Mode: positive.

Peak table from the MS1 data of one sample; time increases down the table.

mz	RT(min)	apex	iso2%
104.106	5.35	5.8e3	-
324.236	5.35	4.2e3	-
282.907	5.36	4.2e3	-
217.107	5.36	2.4e3	-
256.954	5.38	3.4e3	-
185.114	5.39	4.3e3	-
261.110	5.40	2.9e3	-
453.170	5.41	6.3e3	-
415.212	5.41	5.8e3	-
215.921	5.41	2.5e3	-
437.193	5.42	1.9e4	5
514.316	5.42	3.5e3	-
367.245	5.42	4.0e3	-
438.193	5.43	3.7e3	-
236.999	5.43	2.8e3	-
347.199	5.44	5.9e3	-
362.174	5.44	3.8e3	-
268.261	5.45	6.1e3	-
381.203	5.45	3.4e3	-
325.138	5.45	2.0e4	-
159.076	5.45	1.7e4	-
307.128	5.45	1.7e4	-
482.324	5.45	1.1e4	-
459.633	5.45	1.1e4	-
521.218	5.45	9.7e3	7
538.209	5.45	4.6e3	-
443.276	5.45	4.3e3	-
475.444	5.45	3.9e3	-
230.622	5.45	2.3e3	-
337.233	5.49	4.4e3	-
335.217	5.49	3.4e3	-
168.023	5.49	3.1e3	-
395.326	5.49	5.1e3	-
277.216	5.49	3.0e3	-
435.317	5.49	2.4e3	-
293.209	5.50	8.2e3	-
226.145	5.50	2.9e3	-
468.307	5.50	9.9e3	-
370.357	5.50	3.4e3	-
311.145	5.51	2.8e3	-
88.953	5.51	1.6e4	-
345.883	5.51	6.7e3	-
77.038	5.51	3.1e3	-
361.872	5.51	2.6e3	-
255.942	5.52	1.8e4	-
457.231	5.52	1.3e4	-
245.914	5.52	2.4e3	-
539.207	5.52	1.1e4	-
391.244	5.52	7.3e3	-
257.975	5.52	4.2e3	-
217.101	5.53	2.6e3	-
531.266	5.54	2.6e3	-
147.035	5.54	2.4e3	-
318.299	5.54	1.2e4	-
258.278	5.54	5.5e3	-
236.999	5.54	2.7e3	-
256.171	5.55	3.4e3	-
255.945	5.55	1.5e4	-
272.200	5.55	7.4e3	-
256.168	5.55	2.8e3	-
225.911	5.55	2.6e3	-
272.933	5.56	9.4e3	-
407.238	5.56	2.4e3	-
249.918	5.56	2.3e3	-
282.903	5.57	4.1e3	-
761.589	5.57	2.7e3	-
359.220	5.57	2.6e3	-
273.955	5.57	4.3e3	-
154.004	5.57	3.1e3	-
229.139	5.57	2.8e3	-
229.142	5.58	2.7e3	-
500.276	5.58	2.4e3	-
335.221	5.58	3.3e3	-
216.950	5.58	2.7e3	-
112.978	5.59	1.2e4	-
156.040	5.59	4.6e3	-
603.534	5.59	3.4e3	-
247.891	5.59	2.4e3	-
455.384	5.60	1.2e4	5
426.260	5.60	5.3e3	-
489.317	5.60	2.9e3	-
382.314	5.62	9.3e3	-
175.131	5.62	5.9e3	-
375.210	5.62	2.6e3	-
295.609	5.62	4.2e3	-
489.324	5.62	2.5e3	-
253.633	5.63	1.8e4	-
490.292	5.63	1.2e4	-
552.261	5.63	7.7e3	-
365.228	5.63	7.3e3	-
569.250	5.63	2.8e3	-
321.130	5.63	3.3e3	-
282.907	5.64	4.4e3	-
370.352	5.65	4.0e3	-
263.198	5.65	3.9e3	-
357.277	5.65	2.9e3	-
476.277	5.65	2.9e3	-
396.310	5.65	2.7e3	-
229.142	5.65	2.5e3	-
257.979	5.65	3.9e3	-
